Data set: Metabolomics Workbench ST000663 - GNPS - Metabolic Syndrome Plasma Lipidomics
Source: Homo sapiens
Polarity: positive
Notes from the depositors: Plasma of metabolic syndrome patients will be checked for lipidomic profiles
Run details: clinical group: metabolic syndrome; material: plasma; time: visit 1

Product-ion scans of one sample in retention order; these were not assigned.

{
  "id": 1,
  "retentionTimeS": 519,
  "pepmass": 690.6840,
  "m_z": [59.0638, 291.2302, 299.1104, 632.6301, 655.5334, 655.5768, 655.6039, 673.5092, 684.6343, 690.6791],
  "height": [10, 1, 1, 2, 2, 1, 1, 2, 3, 100]
}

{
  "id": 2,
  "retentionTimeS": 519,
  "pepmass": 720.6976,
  "m_z": [59.0628, 88.1131, 266.2953, 313.1420, 369.3445, 579.5245, 579.5496, 633.6386, 644.6303, 720.6982],
  "height": [12, 16, 3, 4, 4, 12, 4, 11, 6, 100]
}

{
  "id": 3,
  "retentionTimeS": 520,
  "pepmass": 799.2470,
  "m_z": [59.0616, 149.0251, 184.0727, 391.2804, 499.3805, 799.2477],
  "height": [15, 10, 10, 31, 3, 100]
}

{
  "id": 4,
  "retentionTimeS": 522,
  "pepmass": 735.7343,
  "m_z": [88.1139, 264.2670, 419.3435, 436.3531, 600.6046, 618.6158, 630.6205, 636.6265, 648.6295, 735.7360],
  "height": [16, 33, 28, 10, 17, 100, 14, 59, 10, 90]
}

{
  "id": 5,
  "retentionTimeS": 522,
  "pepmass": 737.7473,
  "m_z": [59.0631, 88.1134, 102.1287, 579.5300, 618.6259, 619.6349, 620.6102, 650.6387, 702.5529, 737.7487],
  "height": [4, 16, 32, 11, 12, 4, 6, 9, 3, 100]
}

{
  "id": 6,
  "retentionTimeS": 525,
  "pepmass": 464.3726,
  "m_z": [73.0495, 74.0996, 149.0237, 209.0274, 343.0112, 429.0994, 447.1093, 447.1301],
  "height": [5, 100, 7, 17, 21, 36, 12, 37]
}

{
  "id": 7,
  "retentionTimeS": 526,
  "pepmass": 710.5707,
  "m_z": [367.2286, 577.4615, 577.5065, 633.5208, 633.5535, 633.5851, 650.5285, 669.2225, 692.6016, 710.5768],
  "height": [5, 27, 7, 100, 5, 5, 5, 9, 6, 36]
}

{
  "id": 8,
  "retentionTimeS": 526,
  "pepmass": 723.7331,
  "m_z": [88.1133, 264.2701, 369.3494, 370.3566, 618.6149, 624.6381, 636.5425, 636.6299, 706.5110, 723.7286],
  "height": [36, 4, 13, 15, 21, 2, 3, 6, 4, 100]
}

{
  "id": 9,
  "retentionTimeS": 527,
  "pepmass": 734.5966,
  "m_z": [184.0745, 327.0806, 391.2699, 418.3304, 418.3430, 432.3496, 436.3509, 635.5405, 699.6075, 734.5878],
  "height": [9, 4, 2, 5, 3, 4, 3, 2, 3, 100]
}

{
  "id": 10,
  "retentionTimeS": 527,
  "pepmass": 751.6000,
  "m_z": [59.0680, 88.1125, 163.0745, 164.0795, 257.1135, 429.3728, 651.6485, 691.5750, 751.6017],
  "height": [5, 42, 18, 5, 3, 17, 5, 21, 100]
}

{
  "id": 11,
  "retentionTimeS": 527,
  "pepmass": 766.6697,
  "m_z": [59.0663, 88.1130, 103.1315, 184.0699, 467.3958, 581.5224, 581.5513, 625.5167, 749.6152, 766.6642],
  "height": [1, 18, 1, 6, 3, 6, 5, 3, 2, 100]
}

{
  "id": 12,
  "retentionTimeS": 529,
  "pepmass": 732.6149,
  "m_z": [184.0733, 435.3427, 461.3663, 463.3742, 573.4738, 573.4947, 697.5738, 715.5388, 715.6010, 732.6094],
  "height": [17, 21, 10, 10, 12, 38, 10, 13, 13, 100]
}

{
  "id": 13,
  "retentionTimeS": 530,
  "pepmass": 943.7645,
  "m_z": [184.0729, 553.3887, 787.6195, 856.7070, 883.5349, 909.6987, 911.7295, 925.7197, 926.6514, 943.7599],
  "height": [10, 13, 9, 100, 20, 23, 15, 23, 20, 100]
}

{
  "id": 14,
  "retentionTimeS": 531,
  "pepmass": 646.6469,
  "m_z": [149.0223, 239.1108, 266.2851, 280.2973, 282.3163, 354.3669, 391.2870, 602.6193, 628.6381, 646.6426],
  "height": [2, 5, 23, 4, 5, 4, 4, 8, 20, 100]
}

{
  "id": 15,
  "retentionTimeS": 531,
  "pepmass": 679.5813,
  "m_z": [59.0620, 135.1185, 293.2225, 369.3514],
  "height": [5, 4, 8, 100]
}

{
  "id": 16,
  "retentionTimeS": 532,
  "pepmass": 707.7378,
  "m_z": [88.1135, 266.2920, 602.6280, 620.5067, 620.6335, 644.6284, 648.5344, 672.5842, 672.6064, 707.7376],
  "height": [41, 3, 8, 3, 16, 5, 4, 3, 3, 100]
}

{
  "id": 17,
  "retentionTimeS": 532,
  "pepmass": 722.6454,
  "m_z": [88.1104, 102.1273, 369.3506, 523.4659, 579.3676, 607.5682, 635.5273, 635.5449, 705.5043, 722.6483],
  "height": [7, 6, 29, 6, 6, 6, 7, 13, 100, 26]
}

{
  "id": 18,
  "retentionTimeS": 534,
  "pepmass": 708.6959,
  "m_z": [59.0626, 264.2682, 409.3316, 411.3456, 435.3453, 437.3596, 547.4705, 575.5046, 632.6324, 708.6945],
  "height": [13, 2, 3, 3, 2, 3, 2, 4, 5, 100]
}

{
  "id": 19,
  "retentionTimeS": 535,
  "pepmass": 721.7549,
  "m_z": [88.1138, 313.1417, 369.3504, 370.3524, 451.2197, 580.5374, 658.6559, 703.5941, 704.5724, 721.7541],
  "height": [28, 12, 31, 55, 13, 41, 29, 11, 16, 100]
}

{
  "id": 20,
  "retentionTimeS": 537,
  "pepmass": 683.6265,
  "m_z": [383.3124, 384.3216, 385.3462, 386.3451, 409.3331, 410.3289, 523.4637, 524.4710, 578.5227, 665.6509],
  "height": [23, 20, 61, 57, 38, 40, 26, 34, 100, 38]
}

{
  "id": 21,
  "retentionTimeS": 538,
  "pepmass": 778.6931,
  "m_z": [473.3193, 491.3497, 521.4504, 547.4692, 575.4981, 672.6229, 725.6004, 743.6002, 743.6274, 761.6261],
  "height": [13, 10, 9, 19, 100, 13, 18, 21, 42, 25]
}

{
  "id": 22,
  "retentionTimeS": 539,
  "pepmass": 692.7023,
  "m_z": [59.0627, 307.2717, 339.2896, 393.3408, 616.6492, 634.6401, 657.5878, 674.6298, 675.5720, 692.7021],
  "height": [15, 2, 7, 4, 2, 3, 12, 9, 2, 100]
}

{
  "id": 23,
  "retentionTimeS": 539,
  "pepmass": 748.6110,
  "m_z": [341.0906, 432.3512, 450.3626, 492.3633, 670.5662, 670.5863, 688.6029, 730.5991, 731.5081, 748.6130],
  "height": [3, 14, 14, 3, 1, 3, 2, 7, 1, 100]
}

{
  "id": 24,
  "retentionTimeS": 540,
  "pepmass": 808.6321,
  "m_z": [184.0735, 432.3470, 450.3621, 509.4133, 535.4419, 549.4686, 625.5094, 746.5560, 748.6129, 749.5221],
  "height": [15, 10, 6, 4, 7, 4, 14, 8, 100, 3]
}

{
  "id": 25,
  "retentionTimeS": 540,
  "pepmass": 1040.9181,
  "m_z": [264.2683, 614.6194, 632.6351, 650.6451, 731.4814],
  "height": [8, 5, 100, 46, 2]
}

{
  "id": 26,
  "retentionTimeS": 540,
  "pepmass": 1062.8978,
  "m_z": [310.3100, 413.2678, 640.5701, 672.6260, 1045.8414, 1062.8966],
  "height": [3, 10, 2, 100, 7, 52]
}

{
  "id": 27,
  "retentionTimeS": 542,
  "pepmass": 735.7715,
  "m_z": [102.1283, 435.3449, 436.3491, 437.3626, 438.3669, 464.3829, 574.4963, 602.5212, 718.6061, 735.7659],
  "height": [58, 11, 19, 20, 28, 12, 12, 30, 11, 100]
}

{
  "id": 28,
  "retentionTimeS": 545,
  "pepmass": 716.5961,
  "m_z": [369.3525, 443.1094, 500.4165, 566.4569, 575.4984, 658.6519, 686.6381, 699.3353, 699.5934, 716.5996],
  "height": [3, 3, 6, 2, 3, 3, 8, 7, 22, 100]
}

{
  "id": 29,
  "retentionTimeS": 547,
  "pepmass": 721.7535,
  "m_z": [88.1131, 370.3517, 423.3788, 451.2057, 580.5282, 616.6378, 634.6368, 652.6561, 686.6052, 721.7517],
  "height": [39, 12, 15, 19, 31, 11, 20, 13, 39, 100]
}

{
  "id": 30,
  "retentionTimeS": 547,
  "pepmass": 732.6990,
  "m_z": [88.1133, 184.0726, 463.3103, 549.4850, 549.5000, 646.6547, 664.6922, 697.6077, 697.6195, 732.7026],
  "height": [18, 69, 6, 13, 10, 42, 8, 9, 8, 100]
}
